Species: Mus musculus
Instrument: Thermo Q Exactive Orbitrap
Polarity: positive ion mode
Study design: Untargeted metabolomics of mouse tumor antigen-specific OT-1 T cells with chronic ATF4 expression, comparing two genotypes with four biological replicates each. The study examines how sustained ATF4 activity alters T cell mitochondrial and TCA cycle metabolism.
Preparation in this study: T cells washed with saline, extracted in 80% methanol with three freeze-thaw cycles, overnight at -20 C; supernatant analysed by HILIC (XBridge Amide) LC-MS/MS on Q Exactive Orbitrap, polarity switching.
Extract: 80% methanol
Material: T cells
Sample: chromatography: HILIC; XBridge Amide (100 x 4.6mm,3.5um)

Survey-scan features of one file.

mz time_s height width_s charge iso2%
175.1310 927 2.5e4 36 - -
141.1387 927 2.5e4 75 - -
130.0499 929 1.6e5 357 - -
399.1436 929 1.5e5 42 1 -
106.0499 929 1.1e5 331 - -
257.2332 929 2.9e4 86 - -
118.1009 929 2.7e4 41 - -
135.0802 929 2.5e4 42 - -
202.1435 929 2.5e4 58 - -
118.0818 931 1.2e5 41 - -
190.1435 931 2.4e4 39 - -
132.2617 932 2.8e4 37 - -
230.1578 934 3.3e4 267 - -
168.0766 934 2.7e4 47 - -
229.1180 934 2.4e4 51 - -
121.0839 936 5.7e4 337 - -
118.1225 938 6.6e4 166 - -
89.0790 938 3.1e4 37 - -
159.0764 938 2.6e4 164 - -
133.0604 938 2.6e4 91 - -
157.1602 939 4.0e4 35 - -
157.1566 939 2.8e4 12 - -
216.1220 939 2.7e4 74 - -
98.0600 939 2.4e4 14 - -
157.1629 941 1.7e5 14 - -
175.1077 941 6.6e4 503 - -
112.0505 941 4.9e4 360 - -
218.8596 941 3.8e4 95 - -
201.1676 941 3.5e4 161 - -
278.8804 941 3.5e4 250 - -
206.0273 941 2.4e4 19 - -
198.2088 943 5.3e5 12 - -
133.0989 943 2.3e5 12 - -
157.1766 943 2.2e5 62 - -
132.1186 943 1.2e5 8 - -
170.0574 943 1.2e5 78 - -
157.1785 943 7.4e4 64 - -
157.1918 943 4.8e4 24 - -
166.0931 943 4.2e4 22 - -
201.1595 943 3.0e4 37 - -
174.0760 943 2.4e4 41 - -
132.0748 944 2.8e4 44 - -
132.1331 944 2.4e4 12 - -
203.1500 946 5.3e4 46 - -
351.3056 946 3.7e4 39 - -
176.1182 946 2.6e4 71 - -
172.1078 946 2.4e4 51 - -
132.0972 948 5.1e5 20 - -
157.1633 948 2.2e5 34 - -
140.1433 948 1.7e5 64 1 -
118.0818 948 1.2e5 19 - -
180.9038 948 1.1e5 211 - -
251.1995 948 6.2e4 57 - -
215.1752 948 3.7e4 188 - -
104.0529 948 2.7e4 127 - -
190.1436 948 2.6e4 15 - -
157.1751 949 1.8e5 35 - -
181.1081 949 3.7e4 298 - -
274.2485 949 3.5e4 54 - -
180.0765 949 3.0e4 64 - -
157.1824 949 2.9e4 15 - -
190.1183 949 2.6e4 12 - -
119.0926 949 2.4e4 17 - -
193.0971 949 2.4e4 32 - -
133.1071 951 1.4e5 44 - -
203.1388 951 1.2e5 484 - -
132.1194 951 9.7e4 37 - -
96.9218 951 7.5e4 245 - -
213.1596 951 5.8e4 442 - -
261.1231 951 3.9e4 230 - -
198.1316 951 2.8e4 162 - -
98.0601 951 2.6e4 25 - -
147.0550 951 2.5e4 24 - -
349.3086 953 1.3e5 37 1 -
61.0399 953 1.2e5 452 - -
213.1231 953 1.1e5 559 - -
200.1028 953 6.7e4 355 - -
157.1804 953 4.5e4 42 - -
281.2331 953 3.8e4 59 - -
118.0716 953 3.5e4 154 - -
279.2538 953 2.6e4 100 - -
163.1116 953 2.6e4 115 - -
189.1232 954 1.6e5 484 - -
132.0844 958 1.1e5 34 - -
118.1225 958 6.4e4 44 - -
133.0792 958 4.7e4 63 - -
157.1473 958 4.5e4 44 - -
129.0741 958 3.3e4 83 - -
157.1637 959 1.9e5 41 - -
212.1392 959 3.6e4 452 - -
157.1830 959 2.9e4 51 - -
144.1492 959 2.5e4 27 - -
132.0967 961 4.7e5 29 - -
132.0976 961 4.0e5 15 - -
118.0821 961 1.2e5 32 - -
158.0923 961 2.7e4 90 - -
190.1184 961 2.4e4 39 - -
196.8778 963 7.5e4 273 - -
132.1215 963 6.6e4 8 - -
168.0766 963 2.9e4 22 - -
